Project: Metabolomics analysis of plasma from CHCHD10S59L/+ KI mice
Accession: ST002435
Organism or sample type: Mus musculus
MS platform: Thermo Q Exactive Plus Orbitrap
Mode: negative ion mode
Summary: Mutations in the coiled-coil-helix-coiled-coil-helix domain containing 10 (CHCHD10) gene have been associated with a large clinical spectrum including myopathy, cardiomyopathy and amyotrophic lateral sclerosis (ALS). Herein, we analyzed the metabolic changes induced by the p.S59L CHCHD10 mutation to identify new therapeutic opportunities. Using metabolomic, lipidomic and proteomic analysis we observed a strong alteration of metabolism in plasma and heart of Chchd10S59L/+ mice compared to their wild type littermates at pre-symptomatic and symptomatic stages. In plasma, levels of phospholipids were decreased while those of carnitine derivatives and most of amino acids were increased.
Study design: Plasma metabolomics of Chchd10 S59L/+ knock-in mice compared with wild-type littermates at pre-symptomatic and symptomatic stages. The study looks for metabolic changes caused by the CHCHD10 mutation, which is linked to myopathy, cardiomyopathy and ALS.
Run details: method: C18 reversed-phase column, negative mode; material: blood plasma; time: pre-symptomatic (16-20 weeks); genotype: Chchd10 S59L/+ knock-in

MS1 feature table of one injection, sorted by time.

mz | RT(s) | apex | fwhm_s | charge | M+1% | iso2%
207.069 | 748 | 2.7e5 | 8 | - | - | -
117.918 | 748 | 8.7e5 | 2 | - | - | -
513.137 | 748 | 2.0e5 | 18 | - | - | -
455.317 | 750 | 3.0e5 | 3 | 1 | 33 | -
312.255 | 750 | 2.7e5 | 3 | - | - | -
461.214 | 750 | 2.3e5 | 3 | - | - | -
369.228 | 750 | 1.9e5 | 3 | - | - | -
483.306 | 750 | 1.7e5 | 4 | 1 | 33 | -
339.216 | 750 | 4.0e5 | 7 | 1 | 23 | -
407.203 | 750 | 1.9e5 | 3 | - | - | -
393.227 | 750 | 8.3e5 | 3 | 1 | 21 | -
644.243 | 751 | 5.1e5 | 6 | - | - | -
178.948 | 751 | 2.9e5 | 143 | - | - | -
203.144 | 751 | 1.8e5 | 3 | - | - | -
780.218 | 751 | 2.5e5 | 6 | - | - | -
118.926 | 751 | 3.3e5 | 6 | - | - | -
584.278 | 752 | 3.2e5 | 6 | - | - | -
718.248 | 752 | 8.6e5 | 7 | 1 | 32 | -
786.235 | 752 | 4.0e5 | 6 | - | - | -
443.302 | 752 | 1.7e5 | 10 | - | - | -
651.263 | 753 | 6.9e5 | 6 | 1 | 23 | -
378.165 | 753 | 2.3e5 | 23 | - | - | -
712.231 | 753 | 3.4e5 | 7 | - | - | -
255.197 | 753 | 2.1e5 | 3 | - | - | -
243.160 | 754 | 1.8e5 | 5 | - | - | -
363.216 | 754 | 9.3e5 | 4 | 1 | 19 | -
297.207 | 754 | 3.1e5 | 4 | - | - | -
431.203 | 754 | 3.2e5 | 4 | 1 | 20 | -
582.341 | 754 | 3.0e5 | 7 | 1 | 34 | -
267.197 | 754 | 1.9e5 | 3 | - | - | -
261.044 | 754 | 1.7e5 | 11 | - | - | -
385.260 | 755 | 8.6e5 | 4 | 1 | 24 | -
407.242 | 755 | 2.2e5 | 3 | - | - | -
361.200 | 755 | 3.4e5 | 6 | - | - | -
117.918 | 756 | 9.8e5 | 7 | - | - | -
279.127 | 756 | 2.6e5 | 18 | - | - | -
355.250 | 756 | 2.2e5 | 5 | 1 | 21 | -
117.918 | 757 | 9.9e5 | 1 | - | - | -
270.216 | 758 | 1.7e5 | 4 | - | - | -
648.245 | 758 | 2.7e5 | 9 | - | - | -
